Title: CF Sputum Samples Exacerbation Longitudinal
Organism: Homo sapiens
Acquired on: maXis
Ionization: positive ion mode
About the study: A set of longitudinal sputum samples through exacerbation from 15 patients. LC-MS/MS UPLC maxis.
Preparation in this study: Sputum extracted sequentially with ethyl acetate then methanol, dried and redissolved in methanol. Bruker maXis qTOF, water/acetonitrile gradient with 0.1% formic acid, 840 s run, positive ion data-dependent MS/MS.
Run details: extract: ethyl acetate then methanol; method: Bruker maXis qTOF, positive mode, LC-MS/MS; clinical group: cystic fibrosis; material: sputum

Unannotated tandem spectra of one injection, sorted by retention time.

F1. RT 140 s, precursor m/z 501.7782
127.0858/100
312.8761/53
341.1909/98
365.8120/60
375.3728/54
428.8710/58
442.3161/65
452.3297/58
468.2211/53
473.2732/53

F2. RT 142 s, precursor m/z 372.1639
230.9334/63
244.1369/63
250.1408/58
260.9186/76
295.9157/76
295.9911/68
321.1500/69
323.3722/71
336.7860/61
354.8865/100

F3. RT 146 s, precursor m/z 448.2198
127.0872/53
136.0398/41
155.0851/100
244.1345/49
306.9028/43
323.8806/40
346.0047/41
372.2040/43
382.1060/47
410.8595/39

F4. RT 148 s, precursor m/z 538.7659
155.0860/61
227.1294/53
244.1314/100
451.4946/64
453.7403/51
455.6542/51
456.8410/55
477.1691/54
498.4966/83
507.5131/58

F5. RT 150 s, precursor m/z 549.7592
127.0885/100
211.1579/29
244.1285/44
373.9185/30
424.4806/43
463.6974/33
472.6888/35
498.4825/30
498.5135/56
519.0228/34

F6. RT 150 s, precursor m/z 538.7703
127.0858/70
244.1299/86
245.1368/83
353.1789/54
451.4952/57
461.7538/63
480.9894/49
489.4899/75
498.5032/67
507.5011/100

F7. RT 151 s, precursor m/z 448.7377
127.0865/31
155.0824/100
226.1676/20
240.1173/18
244.1298/26
322.8928/18
342.4157/25
353.1514/18
408.8369/17
448.7355/52

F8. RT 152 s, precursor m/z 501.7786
127.0859/32
155.0827/100
341.1895/39
342.1853/22
376.2241/24
376.7154/21
424.7401/34
467.7174/20
479.2812/21
501.7860/31

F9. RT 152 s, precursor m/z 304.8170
212.0380/33
212.9249/41
245.8939/61
246.8967/36
249.9299/30
260.9169/52
262.9236/36
263.9067/100
269.9125/48
286.9283/31

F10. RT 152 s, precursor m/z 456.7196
127.0860/95
211.9626/56
324.9058/59
353.8824/52
370.8921/66
393.1870/90
419.7130/62
434.2111/70
451.7246/52
456.7247/100

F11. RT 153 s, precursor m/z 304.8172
127.0872/100
180.9562/45
227.9490/46
243.8966/49
245.8954/74
249.9268/53
251.1127/50
263.9121/95
265.0692/50
280.1270/49

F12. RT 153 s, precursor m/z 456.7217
110.0754/25
244.1378/14
256.1666/14
335.6705/17
383.6953/22
401.1791/18
408.6921/15
434.2072/37
448.2087/25
456.7240/100

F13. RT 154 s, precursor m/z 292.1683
129.1065/100
165.0613/97
222.0591/70
244.1328/97
245.1406/71
250.9409/71
253.1415/98
259.9391/77
261.9580/70
270.9218/79

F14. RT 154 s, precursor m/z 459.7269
127.0893/100
155.0815/82
370.8888/52
387.1019/35
419.1913/35
431.2070/43
448.7188/39
456.7223/85
457.2271/56
459.7309/85

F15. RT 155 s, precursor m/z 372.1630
127.0856/100
155.0842/84
266.0876/57
288.9052/64
308.6660/68
320.8754/64
347.8693/60
354.8855/64
360.4116/67
368.1376/71

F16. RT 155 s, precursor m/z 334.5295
130.0510/18
147.0780/18
162.1118/32
195.1154/39
197.1053/36
244.1306/43
254.1627/100
255.1710/19
281.8986/19
294.1631/18

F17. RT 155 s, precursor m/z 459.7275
127.0850/57
384.3774/29
397.3217/27
412.2888/29
412.8887/28
448.7119/34
456.7280/73
457.2221/80
457.7229/44
459.7321/100

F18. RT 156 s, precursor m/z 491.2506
197.1066/37
214.1333/61
269.1489/40
297.1642/100
330.9206/34
345.6869/96
356.1886/38
467.7174/38
468.2287/38
468.2747/46

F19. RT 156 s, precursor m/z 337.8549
110.0723/100
127.0881/61
129.1066/34
147.0778/36
166.0615/32
195.1164/32
207.1250/44
244.1314/52
278.9076/32
296.9154/35

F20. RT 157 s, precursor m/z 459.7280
127.0881/76
155.0845/56
376.3894/49
393.1910/55
396.6614/69
434.7083/72
437.6811/88
456.7236/88
457.2179/70
459.7246/100

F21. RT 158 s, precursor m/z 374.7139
127.0847/100
155.0800/70
213.1251/66
214.1297/63
226.1198/68
254.1606/56
288.7801/55
336.8834/77
355.8927/70
369.1464/53

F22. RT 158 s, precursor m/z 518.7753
127.0908/60
155.0846/100
252.1360/49
393.2147/60
450.8748/58
451.4969/66
476.7510/51
499.5672/49
510.2641/59
516.7911/46

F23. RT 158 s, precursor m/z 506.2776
127.0868/100
155.0836/81
245.1192/86
343.1969/54
381.7171/58
456.7276/93
461.2151/56
503.8974/89
504.5706/82
506.2738/76

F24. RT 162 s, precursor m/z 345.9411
126.0556/40
127.0868/100
147.0783/29
155.0820/71
195.1140/36
237.1342/28
244.1324/52
245.1145/32
252.1386/36
341.1830/63

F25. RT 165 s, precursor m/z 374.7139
127.0877/100
129.1012/35
155.0809/30
185.1037/32
240.1420/28
254.1649/65
284.3499/28
341.1908/86
349.1920/37
362.1593/30

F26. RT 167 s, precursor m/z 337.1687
110.0712/83
127.0883/69
186.1230/100
195.1148/62
244.1331/59
245.1211/67
276.1111/75
283.1807/56
296.9203/62
307.1480/59

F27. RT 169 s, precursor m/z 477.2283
127.0874/86
155.0824/100
167.1215/31
195.1157/33
375.7294/30
377.1658/28
384.1941/31
419.6844/32
455.2295/27
469.7011/37

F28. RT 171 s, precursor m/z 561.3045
127.0884/100
155.0836/100
195.1118/23
244.1324/95
245.1266/25
339.2073/21
341.1855/64
349.1957/24
396.2250/89
556.3204/39

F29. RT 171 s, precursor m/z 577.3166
127.0864/100
155.0821/81
203.1048/51
244.1328/67
283.1832/30
487.2760/46
487.7713/32
500.2785/55
567.3093/30
577.3204/55

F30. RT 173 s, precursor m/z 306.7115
120.0818/44
129.1037/98
130.0884/35
147.1135/100
222.1249/30
240.1370/61
245.8960/42
260.2040/39
263.9076/38
305.1614/30

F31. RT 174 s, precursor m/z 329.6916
120.0827/100
182.0850/33
202.8969/28
229.1603/30
240.1481/43
268.1459/41
269.1394/37
299.8831/25
308.8997/26
312.9078/27

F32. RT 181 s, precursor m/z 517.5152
127.0874/100
129.1063/26
155.0832/48
167.1223/34
346.8233/23
347.7045/35
431.7485/25
451.6612/23
479.7506/23
514.2640/23

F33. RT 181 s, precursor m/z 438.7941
197.0768/67
263.1512/99
297.8498/94
313.2036/80
339.1781/81
358.0541/72
378.8839/100
387.1097/86
391.1316/69
401.4103/74

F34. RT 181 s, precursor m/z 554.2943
127.0870/9
213.1269/14
336.1630/15
341.7053/7
392.8832/8
442.3579/8
448.2333/10
465.8856/8
519.2043/8
554.2972/100

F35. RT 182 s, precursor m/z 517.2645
126.0569/39
127.0881/84
130.0532/35
155.0850/100
233.1717/41
297.1612/45
315.1734/52
316.1621/44
354.2182/35
459.8313/47

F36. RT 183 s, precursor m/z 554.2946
155.0773/23
278.1221/20
279.1382/43
336.1574/35
337.1624/22
402.1244/19
422.1749/19
498.2115/18
538.2318/19
554.2940/100

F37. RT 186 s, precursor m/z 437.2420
110.0719/60
120.0822/27
129.1048/23
136.0760/35
194.0959/20
231.1296/30
239.1164/15
267.1116/16
285.1323/18
437.2409/100

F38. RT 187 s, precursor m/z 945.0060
204.0848/78
315.1826/59
366.1408/55
466.2809/54
562.7869/52
633.9943/54
635.1725/54
733.8311/61
888.9380/75
945.0088/100

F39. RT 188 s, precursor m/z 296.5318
120.0846/100
129.1040/91
130.1055/57
168.1040/63
232.9270/72
257.2539/61
269.9268/54
272.9258/54
274.9152/70
276.9153/67

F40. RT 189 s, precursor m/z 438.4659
120.0824/37
136.0775/100
165.0546/22
189.1097/17
227.1174/16
267.1151/21
320.8910/28
348.0866/18
376.3855/17
381.1846/18

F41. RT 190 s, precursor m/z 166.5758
113.9659/34
120.0797/30
124.9789/33
135.0484/30
136.0554/92
148.0583/76
155.0602/71
161.0353/55
162.0720/43
163.0699/100

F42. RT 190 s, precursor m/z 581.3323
148.0605/14
245.0756/14
259.0982/14
279.1389/100
340.1559/18
358.2203/15
363.1533/17
407.2449/11
450.2158/11
455.1808/14

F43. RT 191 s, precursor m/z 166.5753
100.9337/40
108.9570/62
114.0360/48
119.0481/40
125.9873/55
134.9808/100
143.9830/94
162.0365/42
163.0660/85
163.9931/41

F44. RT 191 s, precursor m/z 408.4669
110.0707/27
116.0789/19
120.0849/19
136.0769/25
159.0935/54
188.0721/100
205.0981/23
332.1451/25
358.6757/33
367.2040/28

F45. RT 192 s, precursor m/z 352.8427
110.0710/100
120.0822/87
197.0991/52
207.1028/40
216.7737/42
256.1284/41
263.1401/49
310.1657/40
312.9150/47
315.6598/41

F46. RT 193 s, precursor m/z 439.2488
136.0749/59
233.1362/35
279.1353/70
289.6798/38
338.2052/81
338.7066/56
368.2022/32
386.7336/100
387.2312/55
435.2598/32

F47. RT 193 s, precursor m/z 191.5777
106.0656/48
114.0376/100
116.0499/26
118.0662/100
121.0111/54
145.0754/50
160.0451/40
162.0389/28
171.0573/28
174.0806/40

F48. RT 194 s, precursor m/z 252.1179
79.0298/56
111.0401/51
143.0571/51
173.9416/56
186.0853/69
196.0500/51
219.1062/54
230.9264/89
234.9375/100
240.0741/64

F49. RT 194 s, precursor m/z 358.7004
126.0575/15
167.0837/47
185.0938/25
189.0885/20
201.1250/100
254.1134/28
269.9337/16
278.1187/16
347.1438/25
356.1597/18

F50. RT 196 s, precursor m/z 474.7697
115.0520/19
120.0775/16
201.1220/16
233.1384/16
279.1338/100
306.1293/16
333.9323/17
363.2168/19
460.2591/20
461.2633/19

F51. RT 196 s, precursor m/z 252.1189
99.9882/28
185.9239/26
186.0840/42
194.9091/37
198.9190/24
202.9933/25
216.9435/45
218.9442/42
234.9439/100
236.9486/33

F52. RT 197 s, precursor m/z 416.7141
116.0704/43
120.0795/38
136.0770/45
212.1130/31
263.1426/100
272.1518/53
277.1417/54
312.1778/36
320.1729/88
393.7126/33

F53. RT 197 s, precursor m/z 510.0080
214.1151/53
357.1734/47
383.2312/47
388.8943/100
398.1513/69
409.1267/49
441.7512/52
447.8590/48
463.1576/47
498.7580/46

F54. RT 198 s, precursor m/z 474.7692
136.0801/100
216.1263/75
279.1382/90
318.1114/56
323.1153/57
328.1712/58
363.1992/63
409.8395/61
458.5562/62
461.2586/78

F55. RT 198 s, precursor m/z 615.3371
115.0520/30
166.0820/28
173.1302/40
187.1104/32
201.1233/100
234.1142/89
248.0887/33
386.1979/30
400.2110/31
613.4082/33

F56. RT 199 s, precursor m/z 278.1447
110.0719/68
112.0870/86
120.0816/100
160.1118/42
174.1149/35
197.0582/37
198.1157/79
212.1105/37
212.9213/73
236.9469/48

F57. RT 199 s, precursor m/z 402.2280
173.1315/100
175.1077/58
236.1444/45
254.1668/58
255.1091/48
289.7617/47
294.8644/53
321.8530/44
330.8953/44
373.1338/47

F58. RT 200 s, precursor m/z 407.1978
118.0881/32
120.0808/47
123.0441/53
165.0581/78
182.0804/100
245.1829/42
299.9073/32
355.3928/35
366.6651/35
397.6927/79

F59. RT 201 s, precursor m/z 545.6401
136.0775/100
245.1882/18
249.1340/55
328.2224/23
366.2155/19
378.1673/18
476.8214/23
493.2371/21
498.5074/22
523.2481/23

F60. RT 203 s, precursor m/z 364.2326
110.0719/61
173.0922/56
173.1263/66
235.1214/65
256.1490/57
257.1463/44
259.1119/54
276.1376/72
284.1429/100
323.8770/53

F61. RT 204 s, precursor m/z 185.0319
97.9600/39
108.0452/63
115.9687/100
133.9805/93
138.9522/37
142.9864/48
155.0143/76
156.0141/36
163.9651/44
173.0250/46

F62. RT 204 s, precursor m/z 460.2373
111.0758/29
120.0818/32
130.0635/100
159.0943/29
173.1353/28
207.1103/36
254.0623/45
276.0426/37
330.1667/32
333.6960/28

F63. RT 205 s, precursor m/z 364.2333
136.0746/100
183.1985/45
187.0926/60
209.0578/44
227.0604/48
259.1087/93
294.0768/50
320.8949/55
323.8770/56
350.1708/47

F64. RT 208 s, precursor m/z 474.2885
120.0840/46
185.0240/42
201.0878/62
215.1416/55
364.6519/41
410.8424/49
413.2697/100
428.8587/42
435.2126/58
470.4890/43

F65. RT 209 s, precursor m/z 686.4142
129.1085/19
183.1536/37
284.1614/47
286.1782/100
287.1757/33
302.1761/27
401.2419/28
428.2077/20
500.7467/19
654.4009/20

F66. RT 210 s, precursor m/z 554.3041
129.1072/38
136.0778/45
219.1492/97
247.1515/56
279.1353/100
451.4878/39
458.2735/47
478.2566/42
479.9424/39
498.5091/57

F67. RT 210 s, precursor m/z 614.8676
187.1084/97
200.1423/37
229.1592/100
354.0958/32
355.1649/44
438.8322/30
510.1338/37
512.3702/33
577.8195/33
613.2554/33

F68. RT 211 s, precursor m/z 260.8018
127.0874/29
200.9267/63
218.9420/30
221.1259/29
228.1317/34
235.1254/33
236.9473/100
248.1324/28
249.1362/39
254.9681/35

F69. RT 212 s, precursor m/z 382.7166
127.0858/11
142.0878/12
185.1646/12
187.1097/100
188.1114/9
211.1467/25
213.1641/10
215.1055/11
316.1912/10
331.2133/8

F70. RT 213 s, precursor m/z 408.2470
118.0887/63
120.0807/62
173.1315/100
219.0827/40
309.8104/48
325.1928/40
326.1765/49
327.1960/46
338.3950/41
373.1934/76

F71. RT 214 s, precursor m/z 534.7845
116.0731/32
120.0807/92
166.0856/45
171.0785/38
226.1168/34
245.1310/31
318.1899/65
376.1934/100
376.6995/50
460.2184/35

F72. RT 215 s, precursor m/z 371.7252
187.1096/82
198.9615/41
211.1472/100
215.1076/42
250.1313/25
278.8993/27
291.0912/25
312.1593/27
333.1472/25
354.8907/40

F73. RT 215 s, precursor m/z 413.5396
116.0718/77
127.0897/51
155.0861/47
291.1524/50
316.8596/45
352.6577/63
370.8859/100
372.8827/43
384.1746/64
388.8970/44

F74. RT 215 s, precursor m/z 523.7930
116.0712/100
120.0824/78
143.1169/31
171.1167/47
305.1772/41
307.6658/40
324.1614/37
353.7027/37
438.2442/39
451.4950/58

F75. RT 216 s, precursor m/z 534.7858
116.0725/85
120.0789/100
143.1188/60
169.0498/40
201.1234/42
376.1975/48
376.6918/73
436.4673/45
440.0796/48
531.8463/41

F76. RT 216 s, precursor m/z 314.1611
198.1175/63
226.0808/56
232.9286/100
248.9004/80
270.9205/69
276.9117/66
280.9037/63
290.9317/60
295.9157/67
300.1658/66

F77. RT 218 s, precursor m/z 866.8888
624.3101/62
682.6236/64
683.2946/63
759.1475/60
821.5305/79
862.3689/59
862.4174/68
862.6801/100
863.7964/62
865.1625/62

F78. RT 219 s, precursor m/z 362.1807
144.1183/76
165.1752/76
290.8672/78
300.8747/73
310.6657/76
322.9188/77
329.8968/84
335.6548/73
338.9153/100
345.1529/78

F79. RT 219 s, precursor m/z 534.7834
120.0843/100
121.0872/58
133.0917/41
171.1174/82
245.1322/52
376.1981/56
389.2153/41
419.8680/36
438.8197/41
532.3146/38

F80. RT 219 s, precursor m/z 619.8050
412.8911/38
458.2536/35
468.8069/33
477.2170/33
482.3260/34
513.3708/37
514.4988/38
572.6596/42
575.7929/33
619.8010/100

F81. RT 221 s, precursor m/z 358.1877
173.1315/54
252.8709/39
255.9469/36
277.7438/36
287.9318/40
290.9030/100
297.8910/43
301.8889/35
308.9248/40
330.8944/36

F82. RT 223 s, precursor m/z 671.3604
107.9675/16
156.0855/15
263.1416/100
264.1429/28
323.1732/21
486.1404/18
488.2645/17
600.4351/14
601.0400/16
612.8168/16

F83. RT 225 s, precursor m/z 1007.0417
138.0574/30
205.0942/29
736.2484/32
864.9694/34
921.8187/31
943.7549/40
943.9985/100
946.0613/29
1004.9442/31
1007.0511/35

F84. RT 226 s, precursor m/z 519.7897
115.0584/46
120.0818/47
132.1040/55
215.1401/100
235.1217/41
395.4880/48
448.7364/44
498.5045/58
499.0005/46
507.5049/64

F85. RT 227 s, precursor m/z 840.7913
116.0718/100
165.1087/52
279.1411/51
348.1589/66
688.4128/70
707.2495/52
710.7416/50
739.6815/50
741.8941/61
764.1896/49

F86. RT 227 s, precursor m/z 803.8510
229.1554/100
449.2535/23
495.2774/21
495.7827/29
571.9645/23
690.2678/23
727.4081/26
730.1912/22
732.4893/19
734.6940/24

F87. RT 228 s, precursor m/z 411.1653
130.0660/74
131.0772/40
159.0939/46
160.0958/40
188.0697/75
211.1463/38
370.8885/91
388.8991/51
407.0872/48
411.1651/100

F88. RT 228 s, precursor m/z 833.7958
116.0699/100
286.1796/58
287.1790/45
576.2562/50
635.7645/53
686.4039/47
699.0695/46
721.3179/53
737.6801/47
831.3253/47

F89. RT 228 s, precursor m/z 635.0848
136.0746/50
276.1706/41
282.1827/47
286.1792/67
330.1917/65
338.2091/100
386.7388/75
387.2344/56
435.2542/66
523.9904/46

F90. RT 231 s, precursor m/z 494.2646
155.0836/100
318.1634/56
351.8711/55
354.3093/54
378.8413/54
382.3317/56
410.7072/56
440.7019/57
445.4567/66
483.7256/54

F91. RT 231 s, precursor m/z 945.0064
204.0893/48
219.9850/35
274.0929/38
306.1049/31
794.6921/52
827.6913/41
913.9200/39
933.9554/31
941.9155/36
945.0081/100

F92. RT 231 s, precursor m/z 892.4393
245.1922/58
279.1359/100
281.1573/84
354.1820/61
504.2523/62
516.3196/74
516.5909/55
722.3392/98
755.2592/56
818.3677/62

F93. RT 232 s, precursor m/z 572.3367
187.1117/67
214.1594/100
225.1224/51
311.1793/52
379.2346/55
440.8189/47
498.0338/45
500.1679/45
563.3285/69
563.8398/81

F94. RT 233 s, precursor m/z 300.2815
140.1441/100
141.1500/41
172.9666/28
209.1546/37
212.9222/45
259.9230/27
261.9355/27
263.7375/48
266.9031/29
269.9256/29

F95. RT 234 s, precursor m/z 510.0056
129.1051/100
147.0768/40
370.8886/62
382.2111/41
389.3174/44
390.8936/70
392.2720/44
408.7466/41
433.4830/41
444.7807/49

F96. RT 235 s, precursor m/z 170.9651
91.0528/84
116.9331/77
117.0717/73
118.0795/59
124.9744/61
133.9777/65
134.9433/100
136.9402/72
143.0856/58
159.1161/55

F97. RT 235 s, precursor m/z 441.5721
110.0734/84
136.0143/57
285.1417/100
318.1611/57
320.8932/59
330.2006/81
348.9206/57
367.2103/71
367.7100/69
394.8660/61

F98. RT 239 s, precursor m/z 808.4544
120.0818/37
330.1717/46
374.2467/45
477.2383/100
487.3369/39
572.3134/83
590.3259/69
591.3259/42
685.4008/45
703.4154/74

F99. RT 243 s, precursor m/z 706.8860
187.1455/46
308.1907/50
373.2415/48
512.3432/46
527.8333/48
624.2205/50
644.0291/100
646.0123/53
702.7103/61
705.2079/52

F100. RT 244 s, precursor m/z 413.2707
310.9134/59
316.8622/42
318.8537/35
328.3840/44
334.8617/100
350.2006/34
350.8843/37
370.8890/58
386.8591/35
388.8973/37
